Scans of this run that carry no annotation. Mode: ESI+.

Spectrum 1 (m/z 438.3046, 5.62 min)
x: 155.0223; I: 5
x: 266.2934; I: 100
x: 267.2971; I: 20
x: 284.2999; I: 30
x: 285.3002; I: 9
x: 364.2632; I: 20
x: 420.2864; I: 11
x: 421.2963; I: 4

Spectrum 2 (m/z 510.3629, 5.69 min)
x: 86.1106; I: 6
x: 104.1231; I: 31
x: 109.1149; I: 10
x: 125.0151; I: 19
x: 166.0726; I: 7
x: 184.0869; I: 100
x: 258.1132; I: 8
x: 327.2960; I: 17
x: 328.2973; I: 5
x: 338.2825; I: 5
x: 365.3192; I: 4
x: 366.3085; I: 7
x: 433.2646; I: 7
x: 492.3459; I: 24
x: 493.3459; I: 4
x: 506.3667; I: 14
x: 507.3758; I: 18
x: 508.3789; I: 30
x: 510.3572; I: 39

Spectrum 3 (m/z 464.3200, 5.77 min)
x: 125.0131; I: 7
x: 155.0259; I: 6
x: 184.0875; I: 9
x: 201.0750; I: 4
x: 213.0276; I: 4
x: 255.1794; I: 6
x: 292.3076; I: 100
x: 293.3112; I: 32
x: 310.2108; I: 6
x: 310.3151; I: 32
x: 311.3161; I: 13
x: 390.2796; I: 17
x: 446.3014; I: 9
x: 461.2766; I: 8

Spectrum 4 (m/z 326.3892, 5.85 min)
x: 186.2334; I: 100
x: 187.2389; I: 13
x: 257.1508; I: 18
x: 267.2213; I: 11

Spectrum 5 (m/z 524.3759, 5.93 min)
x: 104.1233; I: 22
x: 125.0146; I: 15
x: 184.0866; I: 100
x: 185.0882; I: 7
x: 258.1205; I: 5
x: 341.3128; I: 8
x: 506.3611; I: 7
x: 524.3755; I: 22

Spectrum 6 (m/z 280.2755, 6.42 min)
x: 91.0704; I: 29
x: 93.0852; I: 26
x: 95.1017; I: 100
x: 96.1053; I: 9
x: 97.1089; I: 13
x: 98.1129; I: 7
x: 100.0928; I: 7
x: 105.0834; I: 29
x: 107.1015; I: 28
x: 108.1027; I: 5
x: 109.1161; I: 57
x: 110.1178; I: 6
x: 111.1023; I: 6
x: 114.1077; I: 10
x: 119.1017; I: 23
x: 121.1177; I: 17
x: 123.1328; I: 14
x: 133.1140; I: 20
x: 135.1297; I: 5
x: 137.1414; I: 7
x: 147.1296; I: 14
x: 149.1419; I: 5
x: 245.2345; I: 27
x: 246.2346; I: 6
x: 262.2579; I: 5
x: 263.2449; I: 50
x: 264.2480; I: 12
x: 280.2735; I: 8

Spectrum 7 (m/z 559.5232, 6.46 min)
x: 93.0857; I: 11
x: 95.1022; I: 48
x: 96.1082; I: 7
x: 97.1127; I: 23
x: 100.0906; I: 20
x: 105.0843; I: 7
x: 107.1019; I: 14
x: 109.1175; I: 32
x: 111.1349; I: 13
x: 114.1080; I: 16
x: 119.1006; I: 9
x: 121.1179; I: 16
x: 123.1320; I: 17
x: 128.1194; I: 11
x: 133.1137; I: 24
x: 135.1306; I: 13
x: 147.1284; I: 10
x: 149.1435; I: 14
x: 161.1442; I: 15
x: 175.1602; I: 11
x: 181.1717; I: 7
x: 207.1807; I: 9
x: 245.2363; I: 40
x: 246.2413; I: 11
x: 263.2442; I: 100
x: 264.2477; I: 22
x: 280.2707; I: 33
x: 281.2748; I: 13

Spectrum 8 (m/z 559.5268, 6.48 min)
x: 93.0857; I: 9
x: 95.1010; I: 40
x: 97.1155; I: 12
x: 100.0911; I: 8
x: 105.0846; I: 8
x: 107.1021; I: 7
x: 109.1161; I: 43
x: 114.1059; I: 11
x: 119.1004; I: 10
x: 121.1156; I: 13
x: 123.1290; I: 11
x: 125.1128; I: 8
x: 133.1127; I: 15
x: 135.1302; I: 13
x: 137.1405; I: 9
x: 147.1290; I: 12
x: 149.1432; I: 9
x: 151.1569; I: 7
x: 161.1446; I: 5
x: 163.1567; I: 7
x: 175.1581; I: 5
x: 221.2322; I: 6
x: 245.2351; I: 45
x: 246.2356; I: 10
x: 263.2438; I: 100
x: 264.2449; I: 19
x: 280.2702; I: 33
x: 281.2758; I: 8

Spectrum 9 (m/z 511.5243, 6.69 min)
x: 97.0826; I: 8
x: 184.0853; I: 19
x: 256.2713; I: 100
x: 257.2758; I: 11
x: 337.2755; I: 30
x: 339.2850; I: 7

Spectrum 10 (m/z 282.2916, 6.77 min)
x: 91.0705; I: 22
x: 93.0854; I: 53
x: 95.1020; I: 100
x: 96.1009; I: 9
x: 97.1130; I: 71
x: 100.0914; I: 53
x: 107.1015; I: 75
x: 109.1149; I: 52
x: 111.0963; I: 55
x: 114.1066; I: 44
x: 121.1150; I: 63
x: 123.1303; I: 9
x: 124.1331; I: 8
x: 125.1131; I: 24
x: 128.1234; I: 24
x: 135.1312; I: 43
x: 139.1259; I: 11
x: 149.1507; I: 17
x: 198.2319; I: 10
x: 224.2455; I: 11
x: 238.2618; I: 10
x: 240.2765; I: 71
x: 241.2778; I: 13
x: 247.2507; I: 32
x: 248.2572; I: 10
x: 264.2756; I: 13
x: 265.2608; I: 51
x: 282.2885; I: 70

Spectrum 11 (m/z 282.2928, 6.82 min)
x: 91.0703; I: 14
x: 93.0846; I: 63
x: 95.1009; I: 77
x: 96.1017; I: 10
x: 97.0865; I: 45
x: 98.1160; I: 12
x: 100.0910; I: 42
x: 107.1007; I: 82
x: 109.1150; I: 29
x: 111.0972; I: 41
x: 114.1076; I: 33
x: 121.1153; I: 44
x: 123.1285; I: 9
x: 125.1112; I: 13
x: 128.1228; I: 12
x: 135.1304; I: 28
x: 149.1439; I: 15
x: 195.1834; I: 9
x: 209.1974; I: 9
x: 224.2418; I: 9
x: 226.2296; I: 11
x: 240.2753; I: 100
x: 241.2750; I: 9
x: 247.2501; I: 60
x: 248.2562; I: 12
x: 264.2743; I: 24
x: 265.2587; I: 55
x: 266.2641; I: 17

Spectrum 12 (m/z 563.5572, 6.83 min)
x: 97.1148; I: 5
x: 135.1303; I: 5
x: 247.2495; I: 26
x: 265.2589; I: 25
x: 266.2625; I: 6
x: 282.2852; I: 100
x: 283.2881; I: 17

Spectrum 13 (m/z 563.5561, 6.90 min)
x: 95.1020; I: 4
x: 97.1159; I: 4
x: 114.1077; I: 4
x: 121.1166; I: 5
x: 135.1310; I: 6
x: 247.2515; I: 24
x: 248.2530; I: 4
x: 265.2608; I: 22
x: 266.2637; I: 4
x: 282.2881; I: 100
x: 283.2895; I: 14

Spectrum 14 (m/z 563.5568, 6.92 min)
x: 97.1154; I: 4
x: 114.1072; I: 4
x: 135.1319; I: 6
x: 247.2524; I: 23
x: 248.2549; I: 4
x: 265.2621; I: 21
x: 266.2644; I: 5
x: 282.2894; I: 100
x: 283.2908; I: 16

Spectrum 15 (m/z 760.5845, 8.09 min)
x: 125.0209; I: 9
x: 184.0963; I: 100
x: 185.0977; I: 5
x: 757.0555; I: 7
x: 757.5645; I: 20
x: 758.0671; I: 19
x: 758.5641; I: 7

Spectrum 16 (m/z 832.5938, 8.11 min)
x: 125.0216; I: 13
x: 184.0960; I: 100
x: 185.0980; I: 6
x: 645.5233; I: 11
x: 646.5228; I: 10
x: 830.6130; I: 7

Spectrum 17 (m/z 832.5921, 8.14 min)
x: 125.0368; I: 12
x: 184.1186; I: 100
x: 185.1214; I: 6
x: 645.6021; I: 9
x: 646.6070; I: 10

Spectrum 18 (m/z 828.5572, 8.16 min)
x: 125.0385; I: 12
x: 147.0211; I: 17
x: 184.1182; I: 100
x: 441.3177; I: 5
x: 513.3367; I: 7
x: 623.6171; I: 18
x: 624.6136; I: 9
x: 625.6213; I: 5
x: 645.6019; I: 89
x: 646.6059; I: 36
x: 647.6066; I: 8
x: 769.6175; I: 20
x: 770.6124; I: 7

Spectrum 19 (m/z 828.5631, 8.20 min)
x: 125.0515; I: 11
x: 147.0408; I: 16
x: 184.1408; I: 96
x: 185.1441; I: 5
x: 441.3704; I: 6
x: 513.3892; I: 8
x: 623.6901; I: 28
x: 624.6938; I: 11
x: 645.6813; I: 100
x: 646.6849; I: 43
x: 647.6868; I: 12
x: 769.7141; I: 18
x: 770.7113; I: 10

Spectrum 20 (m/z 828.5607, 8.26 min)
x: 125.0672; I: 13
x: 147.0573; I: 19
x: 184.1628; I: 100
x: 441.4214; I: 5
x: 513.4598; I: 9
x: 623.7638; I: 27
x: 624.7719; I: 13
x: 645.7598; I: 98
x: 646.7595; I: 44
x: 647.7631; I: 13
x: 769.8024; I: 18
x: 770.8068; I: 8

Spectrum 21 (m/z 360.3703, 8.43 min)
x: 91.1512; I: 39
x: 268.5564; I: 100
x: 269.5547; I: 9
x: 314.4838; I: 10
x: 358.7007; I: 8

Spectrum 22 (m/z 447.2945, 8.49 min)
x: 376.6696; I: 12
x: 445.7156; I: 100

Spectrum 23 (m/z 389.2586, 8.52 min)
x: 119.2171; I: 43
x: 387.6209; I: 100

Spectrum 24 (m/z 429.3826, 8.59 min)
x: 137.2464; I: 63
x: 149.2607; I: 52
x: 162.2351; I: 53
x: 163.2905; I: 39
x: 165.2669; I: 100
x: 177.2823; I: 33
x: 179.3004; I: 37
x: 191.3046; I: 37
x: 205.3424; I: 93
x: 219.3631; I: 57
x: 303.5264; I: 59
x: 359.5688; I: 33

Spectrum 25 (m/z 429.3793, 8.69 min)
x: 359.6558; I: 25
x: 360.6569; I: 20
x: 373.6890; I: 56
x: 401.7459; I: 100
x: 402.7544; I: 30
x: 411.7710; I: 37
x: 414.7691; I: 83
x: 415.7682; I: 34

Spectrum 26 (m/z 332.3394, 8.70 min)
x: 91.1607; I: 66
x: 240.5186; I: 100
x: 241.5217; I: 42
x: 329.5210; I: 20
x: 330.5269; I: 11

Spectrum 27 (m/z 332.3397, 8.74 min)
x: 91.1618; I: 36
x: 240.5135; I: 100
x: 241.5214; I: 22
x: 329.5306; I: 23
x: 330.5345; I: 6

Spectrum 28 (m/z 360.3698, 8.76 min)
x: 91.1607; I: 26
x: 268.5742; I: 100
x: 269.5800; I: 14
x: 270.5881; I: 5
x: 313.5148; I: 15

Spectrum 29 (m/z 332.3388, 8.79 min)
x: 91.1598; I: 10
x: 240.5142; I: 100
x: 241.5146; I: 7
x: 329.5236; I: 15
x: 330.5323; I: 5

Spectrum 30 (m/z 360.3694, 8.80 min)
x: 91.1618; I: 20
x: 92.1660; I: 10
x: 255.4113; I: 9
x: 268.5752; I: 100
x: 269.5780; I: 34
x: 270.5388; I: 7
x: 289.4583; I: 9
x: 313.5095; I: 36

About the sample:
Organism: Mus musculus
Instrument: micrOTOF-Q II
Preparation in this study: Heart tissue extracted into aqueous and organic phases; analysed by LC-MS on a micrOTOF-Q II.
Material: heart tissue
Treatment: infected with Trypanosoma cruzi
Strain: C3H/HeJ
Extract: aqueous
Dataset: Determinants of Chagas disease progression
Repository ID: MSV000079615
